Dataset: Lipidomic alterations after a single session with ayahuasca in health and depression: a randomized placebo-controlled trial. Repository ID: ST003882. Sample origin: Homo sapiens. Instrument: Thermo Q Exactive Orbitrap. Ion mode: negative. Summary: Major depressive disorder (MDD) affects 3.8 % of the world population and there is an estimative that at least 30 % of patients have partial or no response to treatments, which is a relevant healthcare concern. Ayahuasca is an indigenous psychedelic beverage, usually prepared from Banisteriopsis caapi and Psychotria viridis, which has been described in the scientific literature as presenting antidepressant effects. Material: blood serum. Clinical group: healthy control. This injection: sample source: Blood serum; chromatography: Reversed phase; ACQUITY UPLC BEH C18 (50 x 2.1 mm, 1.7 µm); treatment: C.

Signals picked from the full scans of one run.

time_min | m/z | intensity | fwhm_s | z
0.76 | 329.1521 | 1.3e5 | 4 | -
0.76 | 231.1236 | 1.3e5 | 5 | -
0.76 | 215.0561 | 1.3e5 | 4 | -
0.76 | 170.9111 | 1.3e5 | 4 | -
0.76 | 204.9938 | 1.2e5 | 3 | -
0.76 | 153.0192 | 1.1e5 | 5 | -
0.76 | 261.0978 | 1.1e5 | 4 | -
0.76 | 408.7350 | 1.1e5 | 4 | -
0.76 | 213.1131 | 1.1e5 | 10 | -
0.76 | 178.8975 | 1.1e5 | 4 | -
0.76 | 294.1788 | 1.1e5 | 4 | -
0.76 | 301.1658 | 1.0e5 | 4 | -
0.76 | 245.0666 | 9.9e4 | 9 | -
0.76 | 271.1914 | 9.4e4 | 7 | -
0.76 | 333.1553 | 9.0e4 | 17 | -
0.77 | 266.8039 | 5.2e5 | 5 | -
0.77 | 236.8561 | 4.9e5 | 4 | -
0.77 | 245.1028 | 4.3e5 | 5 | -
0.77 | 173.0454 | 3.8e5 | 4 | -
0.77 | 191.0197 | 3.8e5 | 4 | -
0.77 | 215.0922 | 3.2e5 | 6 | -
0.77 | 147.0298 | 3.1e5 | 7 | -
0.77 | 133.0142 | 2.9e5 | 6 | -
0.77 | 352.7731 | 2.7e5 | 4 | -
0.77 | 468.6902 | 2.7e5 | 4 | -
0.77 | 154.8808 | 2.5e5 | 4 | -
0.77 | 107.0497 | 2.5e5 | 4 | -
0.77 | 160.8419 | 2.5e5 | 4 | -
0.77 | 201.0220 | 2.3e5 | 3 | -
0.77 | 240.9134 | 2.3e5 | 4 | -
0.77 | 199.0069 | 2.3e5 | 4 | -
0.77 | 281.9736 | 2.2e5 | 6 | -
0.77 | 173.0818 | 2.2e5 | 6 | -
0.77 | 217.0715 | 1.9e5 | 4 | -
0.77 | 272.7951 | 1.9e5 | 4 | -
0.77 | 287.1136 | 1.9e5 | 4 | -
0.77 | 410.7320 | 1.8e5 | 4 | -
0.77 | 229.1080 | 1.8e5 | 5 | -
0.77 | 243.1600 | 1.8e5 | 5 | -
0.77 | 318.8318 | 1.7e5 | 3 | -
